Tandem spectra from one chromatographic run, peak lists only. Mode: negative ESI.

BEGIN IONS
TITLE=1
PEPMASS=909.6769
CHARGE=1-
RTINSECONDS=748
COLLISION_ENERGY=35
136.152 615
153.972 733
161.028 838
185.937 879
208.234 999
436.232 931
END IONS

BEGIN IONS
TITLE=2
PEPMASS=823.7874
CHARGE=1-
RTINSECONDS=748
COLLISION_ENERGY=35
142.045 174
158.940 167
253.216 258
281.247 475
366.938 171
777.531 336
823.789 999
END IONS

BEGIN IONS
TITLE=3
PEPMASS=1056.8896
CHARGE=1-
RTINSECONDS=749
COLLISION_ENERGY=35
114.999 21
116.048 22
131.860 28
150.913 28
195.244 32
209.164 37
641.722 41
999.824 50
1000.821 49
1056.890 999
END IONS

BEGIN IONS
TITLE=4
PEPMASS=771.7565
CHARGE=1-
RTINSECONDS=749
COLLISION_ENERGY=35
115.121 78
153.135 82
227.200 165
241.911 107
255.231 340
279.043 124
491.128 121
646.461 119
663.644 120
771.756 999
END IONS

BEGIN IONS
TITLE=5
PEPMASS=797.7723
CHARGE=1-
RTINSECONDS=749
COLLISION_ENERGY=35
124.146 62
134.122 67
191.183 72
253.216 241
281.247 403
284.326 84
461.383 88
580.153 87
633.426 103
797.772 999
END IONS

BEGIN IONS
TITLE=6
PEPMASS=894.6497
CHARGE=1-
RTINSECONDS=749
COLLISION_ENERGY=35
117.856 578
125.865 617
149.978 715
301.975 808
320.320 823
367.113 979
461.105 822
496.692 851
642.018 876
691.331 999
END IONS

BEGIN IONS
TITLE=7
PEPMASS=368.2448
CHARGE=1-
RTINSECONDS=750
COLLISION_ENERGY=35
94.999 486
224.076 622
226.758 535
268.066 601
269.311 431
296.097 916
324.091 999
END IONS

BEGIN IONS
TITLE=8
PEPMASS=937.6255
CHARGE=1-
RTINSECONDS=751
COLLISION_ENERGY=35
116.157 50
121.122 47
125.080 48
272.936 69
303.775 70
394.656 74
892.622 999
END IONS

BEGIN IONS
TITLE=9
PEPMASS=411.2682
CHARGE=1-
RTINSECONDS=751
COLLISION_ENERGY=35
78.918 999
117.889 755
222.742 851
365.950 880
382.840 701
391.861 803
401.057 809
END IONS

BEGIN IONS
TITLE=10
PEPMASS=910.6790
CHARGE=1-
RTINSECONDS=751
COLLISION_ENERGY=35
102.054 554
102.983 535
110.845 544
116.917 624
158.170 739
183.185 837
285.706 874
459.257 999
841.775 897
852.377 900
END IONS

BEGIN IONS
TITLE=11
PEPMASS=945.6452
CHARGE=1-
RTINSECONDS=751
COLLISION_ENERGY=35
112.985 999
135.920 319
207.130 361
339.085 470
388.043 432
401.962 450
441.310 431
458.095 432
649.475 510
679.867 519
END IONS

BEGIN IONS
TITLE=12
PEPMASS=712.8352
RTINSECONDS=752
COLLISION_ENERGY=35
174.956 696
176.073 197
176.830 200
193.776 233
304.914 999
330.203 199
382.765 217
401.455 225
440.891 332
690.150 202
END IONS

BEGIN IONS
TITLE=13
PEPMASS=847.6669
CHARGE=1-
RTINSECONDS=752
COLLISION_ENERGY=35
107.994 86
189.152 118
213.182 133
358.909 161
400.453 139
408.729 141
627.517 698
669.564 999
801.660 629
827.136 153
END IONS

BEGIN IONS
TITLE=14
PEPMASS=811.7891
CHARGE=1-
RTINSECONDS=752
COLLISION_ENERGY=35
176.054 100
255.232 168
269.247 270
283.262 184
382.242 91
589.776 82
590.476 88
659.311 81
667.031 86
811.787 999
END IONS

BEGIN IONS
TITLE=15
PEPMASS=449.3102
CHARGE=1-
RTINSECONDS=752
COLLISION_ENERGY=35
71.013 734
84.020 699
127.971 729
142.867 848
229.896 999
324.998 690
345.295 796
389.732 741
END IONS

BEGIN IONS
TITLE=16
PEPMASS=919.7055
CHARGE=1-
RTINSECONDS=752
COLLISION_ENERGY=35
609.507 21
610.511 26
741.604 234
742.606 999
874.702 430
END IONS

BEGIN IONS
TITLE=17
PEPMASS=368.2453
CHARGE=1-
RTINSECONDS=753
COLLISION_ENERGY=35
108.900 371
212.932 399
224.076 532
252.993 440
296.097 479
324.092 999
340.068 383
END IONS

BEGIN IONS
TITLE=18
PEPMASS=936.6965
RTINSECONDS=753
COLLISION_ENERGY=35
99.963 576
111.988 604
113.099 568
219.206 903
322.934 889
374.919 837
397.260 999
451.326 916
552.903 836
687.710 939
END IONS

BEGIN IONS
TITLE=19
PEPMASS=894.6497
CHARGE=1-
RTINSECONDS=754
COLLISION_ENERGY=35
117.111 603
125.113 593
209.015 756
285.904 829
435.754 999
626.633 949
642.631 930
785.779 920
END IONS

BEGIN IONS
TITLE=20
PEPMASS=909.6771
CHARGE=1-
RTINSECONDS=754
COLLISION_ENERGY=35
115.106 507
116.962 518
452.167 999
525.224 907
546.207 913
597.965 930
742.611 918
775.041 994
802.783 852
874.136 928
END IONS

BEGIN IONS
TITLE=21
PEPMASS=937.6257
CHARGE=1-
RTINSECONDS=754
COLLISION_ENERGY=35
114.841 38
121.972 43
738.594 76
760.527 102
892.622 999
913.124 68
END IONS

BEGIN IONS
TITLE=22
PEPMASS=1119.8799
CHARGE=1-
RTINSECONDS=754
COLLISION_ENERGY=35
160.942 59
162.171 60
226.058 85
298.281 92
452.005 88
698.438 94
838.024 74
941.779 999
1055.865 85
END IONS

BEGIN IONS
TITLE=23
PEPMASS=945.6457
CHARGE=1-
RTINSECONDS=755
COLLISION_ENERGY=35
112.985 999
115.990 194
121.034 265
125.097 199
162.157 241
203.847 293
276.904 300
295.986 329
564.606 346
897.342 402
END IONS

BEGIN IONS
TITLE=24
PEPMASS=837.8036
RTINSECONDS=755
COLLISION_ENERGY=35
255.231 83
281.246 97
297.752 71
699.556 75
700.561 118
701.560 999
763.482 78
791.608 519
814.167 73
837.802 430
END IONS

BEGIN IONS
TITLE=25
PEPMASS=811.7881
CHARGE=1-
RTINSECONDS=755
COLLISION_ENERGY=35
181.076 60
235.774 64
255.231 212
269.247 210
274.963 76
283.262 134
286.980 69
339.007 77
413.823 70
811.788 999
END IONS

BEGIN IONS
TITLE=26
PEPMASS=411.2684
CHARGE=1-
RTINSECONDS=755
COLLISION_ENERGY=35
78.918 999
112.000 442
124.139 436
134.959 483
163.911 444
169.133 450
182.142 528
184.986 461
294.201 407
312.220 466
END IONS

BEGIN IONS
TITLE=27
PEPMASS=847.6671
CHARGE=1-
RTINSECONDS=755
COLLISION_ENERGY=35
380.018 170
578.603 151
627.520 484
669.565 865
771.661 138
801.661 999
END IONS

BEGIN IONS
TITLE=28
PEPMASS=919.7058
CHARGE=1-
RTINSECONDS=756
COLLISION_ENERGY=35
609.506 21
610.509 43
741.604 225
742.606 999
760.615 21
874.702 498
END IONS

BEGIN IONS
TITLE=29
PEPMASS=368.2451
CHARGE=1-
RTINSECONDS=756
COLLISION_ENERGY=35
171.862 213
199.044 338
205.015 221
224.075 639
234.232 254
296.097 541
312.725 244
324.092 999
345.385 212
END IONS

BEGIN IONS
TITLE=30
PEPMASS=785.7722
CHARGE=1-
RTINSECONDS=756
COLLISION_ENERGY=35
255.231 174
269.248 161
341.705 108
376.405 108
427.918 98
447.211 97
458.200 105
572.082 109
597.416 101
785.773 999
END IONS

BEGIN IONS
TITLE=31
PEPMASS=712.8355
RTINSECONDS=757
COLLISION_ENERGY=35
174.956 999
289.256 225
302.813 224
304.915 811
337.116 222
460.139 219
475.201 298
633.373 239
END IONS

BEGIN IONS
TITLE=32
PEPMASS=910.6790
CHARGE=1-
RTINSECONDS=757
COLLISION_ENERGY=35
105.929 539
113.064 577
116.158 509
186.099 743
251.119 777
423.738 903
506.121 828
754.801 999
904.947 949
END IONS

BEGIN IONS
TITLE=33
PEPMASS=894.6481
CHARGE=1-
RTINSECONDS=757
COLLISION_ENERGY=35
97.994 476
129.022 508
145.087 750
148.044 699
501.790 999
608.552 921
734.503 915
865.490 969
END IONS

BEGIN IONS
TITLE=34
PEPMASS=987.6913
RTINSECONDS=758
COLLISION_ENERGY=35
112.985 26
129.069 22
168.072 23
196.058 22
452.519 25
637.315 32
687.487 50
819.587 37
923.769 48
941.779 999
END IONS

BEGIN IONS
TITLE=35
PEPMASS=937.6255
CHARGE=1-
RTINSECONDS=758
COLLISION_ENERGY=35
172.935 52
202.889 53
228.138 65
351.918 64
374.460 67
497.675 65
639.032 72
760.520 80
876.585 74
892.622 999
END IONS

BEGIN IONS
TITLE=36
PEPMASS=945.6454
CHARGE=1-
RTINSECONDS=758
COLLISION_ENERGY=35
112.985 999
138.959 270
140.956 260
144.960 284
273.313 387
374.817 472
432.018 454
576.883 475
854.012 404
END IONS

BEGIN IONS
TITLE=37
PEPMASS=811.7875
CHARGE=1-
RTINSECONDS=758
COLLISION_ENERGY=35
115.098 110
161.210 140
255.231 167
269.246 179
279.756 165
283.263 179
384.781 155
632.091 169
772.412 168
811.788 999
END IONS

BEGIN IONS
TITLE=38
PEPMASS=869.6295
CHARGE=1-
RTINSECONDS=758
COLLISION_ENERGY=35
106.968 664
133.969 684
165.090 800
227.024 852
269.726 899
294.169 999
342.005 863
342.858 878
467.268 983
772.453 991
END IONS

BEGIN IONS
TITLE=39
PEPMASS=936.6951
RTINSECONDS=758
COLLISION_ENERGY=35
109.139 654
130.121 763
168.974 749
223.192 758
262.872 786
322.228 841
553.419 999
568.397 927
666.540 982
915.023 956
END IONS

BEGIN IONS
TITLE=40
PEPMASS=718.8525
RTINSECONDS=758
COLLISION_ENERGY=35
93.010 189
163.838 179
174.956 999
242.943 420
310.931 364
378.918 301
END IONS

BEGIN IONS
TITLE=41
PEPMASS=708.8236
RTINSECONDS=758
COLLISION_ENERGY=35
164.927 584
174.956 999
176.117 334
232.914 413
242.943 378
300.903 494
368.890 604
507.993 342
626.806 360
631.920 333
END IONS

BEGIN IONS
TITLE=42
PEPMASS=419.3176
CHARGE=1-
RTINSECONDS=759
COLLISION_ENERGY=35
89.024 281
231.837 289
300.742 268
357.281 999
375.273 350
417.779 260
END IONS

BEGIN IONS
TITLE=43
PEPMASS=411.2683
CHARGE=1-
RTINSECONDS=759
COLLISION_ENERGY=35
73.164 145
78.918 408
84.742 137
103.213 170
173.401 562
173.410 999
193.572 145
199.279 140
222.526 161
369.428 149
END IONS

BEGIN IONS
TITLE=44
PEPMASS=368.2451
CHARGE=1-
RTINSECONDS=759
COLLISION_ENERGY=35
107.146 256
109.941 228
119.922 230
156.999 267
172.186 243
200.229 246
224.076 522
296.097 526
324.091 999
328.302 264
END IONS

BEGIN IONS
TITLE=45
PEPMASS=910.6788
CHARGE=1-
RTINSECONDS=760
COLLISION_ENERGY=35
124.138 612
145.043 626
166.036 706
265.863 811
617.650 946
619.601 912
673.093 999
786.429 866
891.257 925
END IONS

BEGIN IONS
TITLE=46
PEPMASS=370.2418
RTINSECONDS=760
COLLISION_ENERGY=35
64.925 583
66.091 377
68.995 562
100.930 468
112.985 999
152.155 420
261.974 488
335.105 421
END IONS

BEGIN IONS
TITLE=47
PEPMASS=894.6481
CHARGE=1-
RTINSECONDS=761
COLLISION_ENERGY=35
117.976 535
129.124 587
168.188 650
194.161 727
197.206 802
214.262 669
228.163 698
627.871 999
816.351 824
840.637 870
END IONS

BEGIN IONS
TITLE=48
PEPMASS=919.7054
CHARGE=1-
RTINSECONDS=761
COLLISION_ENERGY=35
610.510 26
628.520 21
741.604 195
742.607 999
874.702 435
END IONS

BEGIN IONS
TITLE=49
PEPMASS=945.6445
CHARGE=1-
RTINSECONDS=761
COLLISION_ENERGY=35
112.985 999
237.737 332
280.850 380
374.410 360
407.969 378
469.310 322
492.355 443
669.939 408
695.063 362
704.153 421
END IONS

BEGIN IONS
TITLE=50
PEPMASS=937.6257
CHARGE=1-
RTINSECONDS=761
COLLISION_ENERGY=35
95.107 38
106.079 39
109.932 40
112.978 38
121.044 45
132.016 46
174.074 52
203.087 53
355.021 61
892.621 999
END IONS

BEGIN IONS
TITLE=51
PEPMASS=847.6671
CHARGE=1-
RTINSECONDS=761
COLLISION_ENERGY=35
193.831 215
302.242 209
371.163 250
456.295 215
539.795 212
552.599 247
627.518 693
669.566 999
756.146 265
801.659 644
END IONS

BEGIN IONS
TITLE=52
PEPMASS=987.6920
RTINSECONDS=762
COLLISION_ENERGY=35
112.985 48
552.276 23
687.486 40
819.585 35
923.765 29
941.780 999
END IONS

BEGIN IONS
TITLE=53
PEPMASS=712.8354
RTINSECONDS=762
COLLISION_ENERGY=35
82.950 249
127.910 207
149.875 220
174.956 537
208.103 222
250.854 260
304.844 229
304.914 999
440.888 360
644.981 251
END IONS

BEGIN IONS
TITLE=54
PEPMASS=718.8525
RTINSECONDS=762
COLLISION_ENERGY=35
82.008 160
159.873 177
174.956 999
235.164 181
242.943 416
281.167 215
310.930 362
329.165 181
378.918 349
END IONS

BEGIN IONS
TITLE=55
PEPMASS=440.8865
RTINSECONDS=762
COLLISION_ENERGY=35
67.889 54
68.987 62
81.988 60
146.960 285
174.955 999
304.912 975
END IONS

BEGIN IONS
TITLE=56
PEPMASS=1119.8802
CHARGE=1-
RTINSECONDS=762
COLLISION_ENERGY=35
145.002 42
336.864 56
736.950 57
811.550 57
941.780 999
1083.958 59
END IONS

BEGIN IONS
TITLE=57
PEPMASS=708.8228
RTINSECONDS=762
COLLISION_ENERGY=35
164.927 656
174.956 999
232.914 426
242.942 348
368.889 374
386.158 343
END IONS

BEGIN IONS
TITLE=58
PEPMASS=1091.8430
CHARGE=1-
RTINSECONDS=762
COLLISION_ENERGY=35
106.979 585
126.054 623
143.885 702
154.150 676
165.810 739
251.104 999
273.844 865
542.322 963
906.674 947
END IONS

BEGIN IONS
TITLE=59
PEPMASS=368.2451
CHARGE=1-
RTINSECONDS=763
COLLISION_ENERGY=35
79.092 280
173.013 310
179.021 278
199.044 391
224.076 788
239.181 262
296.097 612
324.092 999
338.276 277
END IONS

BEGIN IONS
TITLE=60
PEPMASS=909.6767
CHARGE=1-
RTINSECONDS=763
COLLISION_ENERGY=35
159.843 817
166.862 732
183.037 736
204.791 746
252.235 886
266.726 801
434.349 838
532.372 928
571.578 999
688.507 975
END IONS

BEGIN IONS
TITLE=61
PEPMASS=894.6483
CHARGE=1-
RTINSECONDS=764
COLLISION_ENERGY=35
106.087 443
129.830 628
178.829 704
192.791 727
225.847 767
363.934 846
391.299 999
394.800 883
430.716 884
END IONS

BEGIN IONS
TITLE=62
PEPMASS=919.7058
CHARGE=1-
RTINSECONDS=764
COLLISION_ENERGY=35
609.510 25
610.509 42
628.520 28
741.603 212
742.606 999
874.702 410
END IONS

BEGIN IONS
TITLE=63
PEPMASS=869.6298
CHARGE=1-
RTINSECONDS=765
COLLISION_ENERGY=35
93.935 471
94.897 590
101.928 507
115.114 574
285.203 999
END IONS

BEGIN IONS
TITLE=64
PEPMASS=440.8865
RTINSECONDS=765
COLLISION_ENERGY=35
71.067 69
84.022 66
138.014 76
146.960 371
174.955 999
224.193 65
287.038 63
293.912 73
304.913 826
321.138 73
END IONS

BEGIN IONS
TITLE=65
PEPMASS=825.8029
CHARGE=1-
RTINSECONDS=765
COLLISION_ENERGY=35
255.232 304
283.262 273
312.388 41
315.091 42
320.170 53
377.799 55
416.407 47
657.181 49
779.537 81
825.803 999
END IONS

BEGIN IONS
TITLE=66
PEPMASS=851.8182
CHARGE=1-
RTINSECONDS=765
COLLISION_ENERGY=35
176.138 90
214.772 72
255.231 595
283.262 78
342.151 74
452.347 75
497.950 74
759.224 73
781.267 81
851.819 999
END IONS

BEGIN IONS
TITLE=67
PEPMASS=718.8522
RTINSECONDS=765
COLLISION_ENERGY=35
98.091 185
106.854 178
174.956 999
242.944 599
259.116 177
310.932 273
347.245 196
378.917 286
591.640 176
672.360 265
END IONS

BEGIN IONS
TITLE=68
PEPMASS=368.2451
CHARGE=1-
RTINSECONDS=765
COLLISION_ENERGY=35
76.951 309
84.106 272
134.845 288
144.916 279
153.061 323
175.083 289
224.077 584
251.844 274
296.095 656
324.091 999
END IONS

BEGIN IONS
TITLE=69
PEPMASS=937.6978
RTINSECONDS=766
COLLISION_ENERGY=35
244.940 44
401.795 41
501.549 39
736.778 42
750.053 40
759.522 103
793.956 39
802.559 46
875.590 48
891.619 999
END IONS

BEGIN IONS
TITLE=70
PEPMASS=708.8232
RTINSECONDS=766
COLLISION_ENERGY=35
92.971 620
164.927 977
174.956 999
368.890 919
586.005 547
677.959 591
END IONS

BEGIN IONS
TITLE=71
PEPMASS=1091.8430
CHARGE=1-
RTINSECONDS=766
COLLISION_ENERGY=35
128.992 608
197.152 668
200.989 761
264.742 818
322.111 737
345.025 984
396.298 778
407.361 999
425.388 864
431.192 754
END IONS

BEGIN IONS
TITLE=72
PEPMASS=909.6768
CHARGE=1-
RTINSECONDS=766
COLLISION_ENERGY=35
159.087 760
170.974 820
230.000 743
277.229 876
288.877 975
312.042 999
324.276 804
378.128 774
736.129 928
754.528 974
END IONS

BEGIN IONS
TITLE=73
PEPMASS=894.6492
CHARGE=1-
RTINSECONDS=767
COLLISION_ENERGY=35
152.122 759
215.060 871
300.001 701
333.949 857
424.791 888
434.067 876
537.412 877
709.353 999
762.352 843
884.722 828
END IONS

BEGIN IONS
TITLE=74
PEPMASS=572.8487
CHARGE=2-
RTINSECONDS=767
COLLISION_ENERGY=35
164.926 765
173.399 220
173.409 999
174.955 510
232.914 451
242.943 194
271.134 152
300.901 408
368.887 325
526.339 188
END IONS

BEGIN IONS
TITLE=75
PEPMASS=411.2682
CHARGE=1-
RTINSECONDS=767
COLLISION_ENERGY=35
69.004 346
78.918 999
116.084 299
233.820 355
END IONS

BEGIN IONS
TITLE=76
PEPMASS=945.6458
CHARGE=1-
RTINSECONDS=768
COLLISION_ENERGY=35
112.985 999
181.852 274
253.040 269
259.753 338
261.316 317
261.707 316
520.141 304
708.430 366
812.280 362
821.170 409
END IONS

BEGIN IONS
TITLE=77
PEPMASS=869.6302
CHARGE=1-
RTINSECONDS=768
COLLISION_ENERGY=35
216.260 999
236.960 825
313.219 765
344.714 782
532.425 821
544.254 797
741.142 804
778.306 885
818.346 767
857.451 816
END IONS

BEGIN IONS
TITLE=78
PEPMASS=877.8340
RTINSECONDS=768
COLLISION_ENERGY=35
609.507 44
627.517 39
699.557 999
741.604 720
815.621 22
831.654 663
877.834 50
END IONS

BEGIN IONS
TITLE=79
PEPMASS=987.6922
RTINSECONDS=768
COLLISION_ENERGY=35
112.985 65
126.031 23
201.020 26
216.828 24
250.222 24
483.398 28
628.971 28
660.142 30
749.677 28
941.779 999
END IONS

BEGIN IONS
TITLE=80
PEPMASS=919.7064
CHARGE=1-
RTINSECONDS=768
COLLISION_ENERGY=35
610.508 22
741.605 203
742.607 999
874.702 363
END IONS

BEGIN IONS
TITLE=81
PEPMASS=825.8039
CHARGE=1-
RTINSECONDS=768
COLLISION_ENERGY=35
227.199 17
237.221 21
255.231 355
269.247 21
283.262 255
586.782 16
654.186 16
671.156 16
779.535 23
825.803 999
END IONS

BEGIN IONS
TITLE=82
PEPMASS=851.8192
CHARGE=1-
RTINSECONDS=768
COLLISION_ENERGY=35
255.231 382
281.247 317
283.263 102
370.371 36
491.164 28
507.695 31
548.674 33
628.638 32
708.327 37
851.819 999
END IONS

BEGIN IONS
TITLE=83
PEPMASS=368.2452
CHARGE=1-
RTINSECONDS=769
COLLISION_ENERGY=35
74.021 290
84.026 260
91.958 310
134.998 289
224.076 520
249.054 271
296.097 560
324.091 999
350.396 280
354.408 304
END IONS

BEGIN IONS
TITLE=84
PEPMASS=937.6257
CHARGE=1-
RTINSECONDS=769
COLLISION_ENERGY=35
122.977 52
170.221 65
214.152 62
258.946 67
290.145 70
641.589 75
643.620 70
717.121 81
876.590 105
892.622 999
END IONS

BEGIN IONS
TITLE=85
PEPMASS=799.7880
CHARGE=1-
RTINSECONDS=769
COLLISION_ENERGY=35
96.975 31
112.985 50
150.879 45
170.929 46
200.990 48
255.231 407
283.263 318
383.012 54
603.596 54
799.787 999
END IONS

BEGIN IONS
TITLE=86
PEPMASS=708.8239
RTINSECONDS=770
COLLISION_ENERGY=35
149.895 511
164.927 939
174.956 999
178.963 505
242.945 786
326.792 448
347.729 560
404.328 485
572.529 504
628.788 618
END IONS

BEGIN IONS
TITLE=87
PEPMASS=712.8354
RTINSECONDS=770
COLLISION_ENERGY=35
136.156 185
174.956 729
175.154 184
201.084 181
243.784 186
304.914 999
372.900 259
443.758 186
521.205 189
671.999 180
END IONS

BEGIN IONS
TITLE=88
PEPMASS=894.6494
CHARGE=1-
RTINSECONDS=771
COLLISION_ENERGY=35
100.866 390
123.135 537
379.103 820
401.047 773
481.980 688
826.804 999
END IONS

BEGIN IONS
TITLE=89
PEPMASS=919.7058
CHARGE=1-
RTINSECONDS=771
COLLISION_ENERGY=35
610.510 35
741.604 183
742.606 999
874.702 323
END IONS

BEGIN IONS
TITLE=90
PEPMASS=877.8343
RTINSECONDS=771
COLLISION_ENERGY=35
281.247 23
609.508 51
627.518 49
699.558 999
741.605 775
815.621 22
831.654 702
877.834 56
END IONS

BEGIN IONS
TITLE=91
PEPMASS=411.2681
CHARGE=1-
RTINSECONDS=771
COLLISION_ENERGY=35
78.918 999
79.987 939
131.928 945
207.836 964
299.739 997
END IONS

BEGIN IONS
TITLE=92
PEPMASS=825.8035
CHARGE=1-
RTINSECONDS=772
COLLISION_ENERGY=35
193.158 20
220.770 19
227.200 26
255.231 254
281.247 143
283.262 231
309.751 18
501.025 21
663.682 21
825.803 999
END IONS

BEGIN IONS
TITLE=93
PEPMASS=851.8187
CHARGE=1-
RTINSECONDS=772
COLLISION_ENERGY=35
124.129 30
159.965 31
253.216 58
255.231 197
281.247 371
283.263 47
284.346 33
508.061 49
630.920 43
851.818 999
END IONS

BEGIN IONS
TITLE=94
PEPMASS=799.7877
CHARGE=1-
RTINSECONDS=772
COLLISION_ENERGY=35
88.865 16
88.867 20
112.985 15
144.065 14
227.200 67
237.221 29
255.231 400
283.262 195
511.673 21
799.787 999
END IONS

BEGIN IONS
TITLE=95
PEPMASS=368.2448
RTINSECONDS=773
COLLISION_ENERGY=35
115.104 221
124.144 237
199.045 259
203.145 285
224.076 511
291.758 241
296.097 559
307.218 240
324.091 999
339.284 228
END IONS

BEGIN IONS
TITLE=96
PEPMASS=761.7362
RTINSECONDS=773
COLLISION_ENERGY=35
132.948 216
199.059 217
232.038 224
233.808 232
253.978 229
267.327 237
283.263 999
327.934 225
374.452 300
713.822 248
END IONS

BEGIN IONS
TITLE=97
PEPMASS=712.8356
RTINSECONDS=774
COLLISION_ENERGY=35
150.011 156
174.956 410
304.915 999
330.744 156
372.902 212
440.890 281
443.739 166
END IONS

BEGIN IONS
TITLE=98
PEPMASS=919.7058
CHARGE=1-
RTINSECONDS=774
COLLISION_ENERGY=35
610.510 47
628.519 20
741.604 210
742.606 999
874.702 460
END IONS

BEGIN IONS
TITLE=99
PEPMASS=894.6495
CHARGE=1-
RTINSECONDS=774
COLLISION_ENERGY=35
103.870 543
169.215 781
193.097 956
245.167 909
337.713 999
END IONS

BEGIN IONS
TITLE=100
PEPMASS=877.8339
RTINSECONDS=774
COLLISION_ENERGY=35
609.507 59
627.517 48
699.557 999
741.604 785
759.615 24
815.622 20
831.654 894
877.834 34
END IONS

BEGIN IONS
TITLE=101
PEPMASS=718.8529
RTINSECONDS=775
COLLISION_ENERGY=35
121.884 205
174.956 999
199.814 205
242.944 690
271.869 191
378.919 434
526.628 201
574.603 200
635.061 205
END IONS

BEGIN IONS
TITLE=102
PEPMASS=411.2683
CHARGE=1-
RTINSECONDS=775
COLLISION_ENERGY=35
78.918 999
92.083 470
155.123 534
194.802 543
212.793 490
313.178 550
367.662 570
END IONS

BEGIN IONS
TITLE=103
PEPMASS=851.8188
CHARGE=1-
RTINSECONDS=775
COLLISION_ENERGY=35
96.982 38
190.817 72
253.217 86
255.232 100
281.247 387
534.235 71
558.357 80
644.364 72
851.818 999
END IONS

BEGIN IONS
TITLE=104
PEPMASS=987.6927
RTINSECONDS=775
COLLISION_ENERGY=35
208.784 27
339.842 28
345.084 27
345.140 27
412.169 27
416.147 26
687.482 37
819.584 44
941.780 999
974.204 27
END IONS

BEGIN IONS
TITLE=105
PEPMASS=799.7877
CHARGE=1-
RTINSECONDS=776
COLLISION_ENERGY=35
227.200 60
231.847 43
255.231 461
283.262 176
337.203 38
454.160 41
538.511 42
628.649 40
674.353 38
799.788 999
END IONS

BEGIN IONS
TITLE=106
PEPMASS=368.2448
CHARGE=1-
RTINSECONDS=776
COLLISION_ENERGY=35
147.102 350
178.786 352
179.019 363
201.902 382
210.075 383
224.076 597
260.746 366
296.097 503
324.091 999
336.136 363
END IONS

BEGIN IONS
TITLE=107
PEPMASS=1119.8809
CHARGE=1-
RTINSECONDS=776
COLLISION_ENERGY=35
175.900 70
259.093 69
293.064 75
319.807 70
589.367 99
716.716 87
841.027 76
911.731 91
941.784 152
942.783 999
END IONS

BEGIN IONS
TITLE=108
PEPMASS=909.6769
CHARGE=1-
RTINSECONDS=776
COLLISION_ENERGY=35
101.961 638
146.850 685
222.895 999
419.024 987
755.186 969
END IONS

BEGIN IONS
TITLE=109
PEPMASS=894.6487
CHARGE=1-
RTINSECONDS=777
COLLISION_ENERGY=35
105.917 445
143.950 671
191.022 999
202.049 646
218.812 782
318.784 979
339.045 846
494.390 800
844.920 886
850.366 812
END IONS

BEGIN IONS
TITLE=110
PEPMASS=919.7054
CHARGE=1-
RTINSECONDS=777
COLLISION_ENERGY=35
609.504 23
610.510 32
741.604 219
742.606 999
874.702 457
END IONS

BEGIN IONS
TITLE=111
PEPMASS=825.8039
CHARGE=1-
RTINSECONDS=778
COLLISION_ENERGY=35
164.927 127
211.859 134
212.270 153
253.217 211
281.247 729
358.863 158
406.185 167
555.361 179
603.968 216
825.804 999
END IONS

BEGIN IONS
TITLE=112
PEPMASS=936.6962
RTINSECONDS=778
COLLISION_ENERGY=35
109.971 586
136.000 545
136.121 576
180.919 617
227.120 801
291.903 780
338.298 844
381.696 768
512.716 739
665.349 999
END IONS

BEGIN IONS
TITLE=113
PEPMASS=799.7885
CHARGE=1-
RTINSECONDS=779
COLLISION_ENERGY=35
255.231 408
281.247 152
283.262 142
302.936 120
309.355 142
426.430 122
498.216 141
625.000 145
742.003 146
799.788 999
END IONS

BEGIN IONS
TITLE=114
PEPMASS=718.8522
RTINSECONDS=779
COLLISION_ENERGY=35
89.901 249
147.917 329
152.013 290
174.956 999
204.089 268
260.772 264
378.919 709
END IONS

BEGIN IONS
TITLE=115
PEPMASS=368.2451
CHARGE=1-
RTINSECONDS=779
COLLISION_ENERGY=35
96.011 461
162.044 566
199.045 712
224.076 612
268.066 669
296.098 999
324.092 837
337.988 572
356.954 467
358.171 518
END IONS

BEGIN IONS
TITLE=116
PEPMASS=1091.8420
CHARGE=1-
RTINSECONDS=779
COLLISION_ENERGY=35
168.947 954
316.950 896
382.811 884
426.106 955
588.342 915
603.873 899
731.774 971
766.097 899
883.485 941
1020.477 999
END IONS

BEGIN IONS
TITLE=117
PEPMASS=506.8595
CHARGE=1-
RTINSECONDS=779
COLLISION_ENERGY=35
85.966 265
88.007 299
142.001 280
150.101 288
166.924 999
174.955 838
327.173 306
347.842 333
348.289 333
402.886 369
END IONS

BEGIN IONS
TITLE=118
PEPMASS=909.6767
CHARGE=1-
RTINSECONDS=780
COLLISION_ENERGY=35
94.897 575
107.129 579
114.048 539
136.047 664
152.118 776
170.133 675
181.001 862
235.004 999
332.349 853
618.658 920
END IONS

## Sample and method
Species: Homo sapiens
Acquired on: Obitrap ID-X Tribrid
Method: HILIC, negative ESI, metabolomics
Material: tibial bone
Time: 219 days post-mortem
Clinical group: deceased body donor
Decomposition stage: Skeletonised
Project: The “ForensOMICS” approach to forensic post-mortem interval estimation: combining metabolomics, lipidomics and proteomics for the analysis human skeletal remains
